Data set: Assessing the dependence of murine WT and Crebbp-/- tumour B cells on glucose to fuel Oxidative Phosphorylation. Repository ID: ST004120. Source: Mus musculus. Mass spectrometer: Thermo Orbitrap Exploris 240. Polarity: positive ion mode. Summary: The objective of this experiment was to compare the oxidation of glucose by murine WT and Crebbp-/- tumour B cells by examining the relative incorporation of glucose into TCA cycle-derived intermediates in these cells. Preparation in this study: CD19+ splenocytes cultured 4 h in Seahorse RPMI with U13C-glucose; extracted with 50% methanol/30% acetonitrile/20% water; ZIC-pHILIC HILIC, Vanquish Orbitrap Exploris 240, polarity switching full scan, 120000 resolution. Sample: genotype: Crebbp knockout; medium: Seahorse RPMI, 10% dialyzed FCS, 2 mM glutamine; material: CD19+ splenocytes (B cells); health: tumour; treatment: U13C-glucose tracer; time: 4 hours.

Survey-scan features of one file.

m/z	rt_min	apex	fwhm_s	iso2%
716.830	15.14	5.0e6	11	6
654.830	15.14	4.5e6	12	4
800.813	15.14	4.0e6	10	6
610.866	15.14	3.0e6	12	5
884.795	15.14	2.2e6	10	-
202.078	15.14	2.0e6	17	-
234.918	15.15	8.1e7	11	1
274.910	15.15	5.6e7	13	2
340.882	15.15	2.6e7	12	2
318.900	15.15	1.9e7	13	2
446.847	15.15	9.5e6	12	3
526.884	15.15	8.2e6	12	5
296.918	15.15	6.9e6	13	2
548.866	15.15	5.7e6	12	5
570.847	15.15	5.7e6	11	4
252.928	15.15	5.4e6	13	2
508.847	15.15	4.2e6	11	4
694.848	15.15	3.3e6	12	5
738.812	15.15	2.5e6	10	-
530.829	15.15	2.5e6	11	5
778.831	15.15	2.1e6	11	6
614.811	15.15	2.0e6	12	5
822.795	15.15	1.7e6	11	6
380.875	15.17	1.2e7	12	2
208.939	15.17	4.6e6	14	-
486.839	15.17	3.8e6	12	3
592.829	15.17	3.5e6	11	-
676.812	15.17	3.1e6	11	5
698.794	15.17	1.7e6	11	6
636.793	15.17	1.5e6	10	5
128.954	15.18	9.9e7	8	1
552.811	15.18	3.2e6	11	-
358.893	15.18	2.6e6	12	-
758.821	15.18	1.4e6	9	-
100.076	15.28	6.6e6	5	-
100.076	15.34	6.3e6	5	-
250.892	15.43	1.4e6	9	7
160.901	15.46	2.8e6	4	-
144.927	15.48	4.7e6	7	7
184.920	15.48	1.7e6	8	-
112.087	15.48	1.2e6	21	-
94.930	15.52	3.2e6	6	-
78.956	15.52	2.0e6	11	-
202.078	15.52	1.4e6	8	-
160.901	15.54	4.9e6	6	15
94.930	15.56	3.5e6	8	-
176.875	15.57	3.8e6	7	22
100.076	15.59	6.3e6	14	-
250.051	15.60	4.1e6	43	-
100.076	15.70	6.0e6	5	-
214.091	15.81	1.3e6	10	-
100.076	15.84	6.6e6	12	-
234.077	15.84	1.9e6	12	-
202.078	15.89	1.3e6	19	-
171.113	15.91	2.1e6	44	-
112.087	15.91	1.3e6	98	-
202.078	15.97	1.3e6	9	-
100.076	16.01	6.2e6	6	-
234.077	16.07	2.9e6	14	-
104.071	16.19	1.3e6	37	-
212.095	16.24	3.5e7	41	-
234.077	16.30	3.7e6	15	-
171.113	16.34	2.0e6	11	-
212.095	16.37	3.6e7	8	-
100.076	16.39	6.6e6	17	-
234.077	16.50	4.0e6	12	-
100.076	16.52	6.3e6	5	-
212.095	16.54	3.8e7	12	-
202.078	16.54	1.4e6	30	-
212.095	16.68	4.0e7	11	-
234.077	16.68	4.0e6	12	-
171.113	16.70	2.0e6	23	-
214.091	16.70	1.9e6	56	-
104.071	16.70	1.5e6	34	-
100.076	16.72	6.7e6	24	-
202.078	16.72	1.4e6	11	-
100.076	16.78	6.4e6	7	-
104.071	16.80	1.5e6	12	-
234.077	16.97	4.0e6	15	-
100.076	17.01	6.6e6	13	-
234.077	17.01	4.2e6	5	-
214.091	17.03	2.0e6	18	-
104.071	17.21	1.6e6	109	-
234.077	17.26	4.2e6	34	-
100.076	17.54	6.8e6	13	-
212.095	17.61	5.3e7	60	-
214.091	17.61	2.6e6	34	-
194.085	17.61	1.3e6	61	-
234.077	17.67	3.7e6	9	-
214.091	17.67	2.3e6	9	-
100.076	17.71	6.9e6	16	-
234.077	17.80	3.4e6	11	-
100.076	17.94	6.8e6	15	-
271.143	17.97	2.1e6	24	-
202.078	18.14	1.5e6	158	-
100.076	18.17	7.0e6	17	-
234.077	18.17	3.1e6	17	-
212.095	18.27	5.6e7	31	5
171.113	18.29	2.5e6	94	-
194.085	18.30	1.2e6	5	-
100.076	18.40	7.0e6	12	-
100.076	18.89	6.7e6	6	-
104.071	18.89	1.3e6	14	-
100.076	18.95	6.9e6	15	-
212.095	19.09	4.6e7	17	-
104.071	19.13	1.5e6	37	-
171.113	19.15	2.3e6	38	-
234.077	19.17	4.5e6	11	-
276.196	19.21	3.0e6	18	2
383.218	19.21	1.4e6	21	3
228.196	19.23	3.6e6	19	-
338.342	19.23	1.3e6	17	3
161.107	19.32	2.0e6	14	-
112.087	19.32	1.5e6	29	-
100.076	19.48	5.2e6	5	-
202.078	19.48	1.3e6	13	-
161.107	19.64	2.1e6	17	-
234.077	19.66	1.5e6	12	-
202.078	19.66	1.3e6	12	-
85.076	19.80	2.1e6	4	-
100.076	19.82	5.7e6	23	-
161.107	19.83	2.6e6	11	-
234.077	19.83	1.3e6	5	-
212.095	19.85	9.2e6	13	-
171.113	19.85	2.0e6	13	-
202.078	19.85	1.3e6	5	-
161.107	19.93	2.7e6	6	-
202.078	19.93	1.3e6	4	-
161.107	19.99	2.9e6	4	-
202.078	19.99	1.3e6	4	-
171.113	20.03	2.1e6	10	-
161.107	20.22	3.1e6	15	-
212.095	20.34	1.0e7	29	-
85.076	20.34	1.3e6	8	-
202.078	20.34	1.3e6	6	-
147.092	20.45	1.3e6	10	-
175.123	20.47	1.7e6	10	-
212.095	20.50	1.0e7	10	-
171.113	20.50	2.3e6	10	-
171.113	20.61	2.3e6	7	-
212.095	20.64	1.1e7	11	-
147.092	20.64	1.3e6	11	-
175.123	20.66	1.7e6	27	-
202.078	20.71	1.3e6	41	-
85.076	20.72	1.5e6	3	-
161.107	20.75	3.3e6	46	-
100.076	20.83	6.8e6	13	-
147.092	20.83	1.3e6	16	-
171.113	20.94	2.7e6	16	-
234.077	20.99	1.2e6	31	-
100.076	21.01	6.4e6	20	-
175.123	21.01	1.6e6	15	-
85.076	21.02	1.3e6	4	-
161.107	21.07	3.1e6	46	-
234.077	21.19	1.4e6	11	-
171.113	21.21	3.0e6	15	-
315.301	21.27	1.3e6	26	-
171.113	21.29	3.0e6	9	-
100.076	21.31	5.9e6	5	-
234.077	21.34	1.5e6	9	-
175.123	21.38	1.5e6	73	-
202.078	21.40	1.3e6	9	-
171.113	21.46	3.1e6	9	-
234.077	21.51	1.6e6	9	-
202.078	21.59	1.3e6	5	-
171.113	21.71	3.1e6	17	-
85.076	21.79	2.0e6	4	-
161.107	21.86	2.7e6	8	-
234.077	21.93	1.8e6	25	-
104.071	22.00	1.7e6	49	-
171.113	22.03	3.2e6	14	-
161.107	22.03	2.8e6	6	-
234.077	22.03	1.9e6	6	-
202.078	22.20	1.4e6	24	-
234.077	22.27	2.1e6	14	-
161.107	22.31	2.7e6	36	-
85.076	22.33	1.3e6	4	-
171.113	22.41	3.3e6	24	-
234.077	22.41	2.1e6	10	-
104.071	22.41	1.8e6	24	-
212.095	22.46	1.7e7	107	-
100.076	22.54	5.8e6	8	-
104.071	22.60	1.9e6	22	-
202.078	22.60	1.4e6	12	-
171.113	22.63	3.4e6	12	-
234.077	22.63	2.2e6	12	-
161.107	22.71	2.5e6	8	-
234.077	22.73	2.3e6	8	-
202.078	22.76	1.3e6	8	-
212.095	22.77	1.8e7	19	-
171.113	22.77	3.3e6	9	-
100.076	22.96	5.6e6	6	-
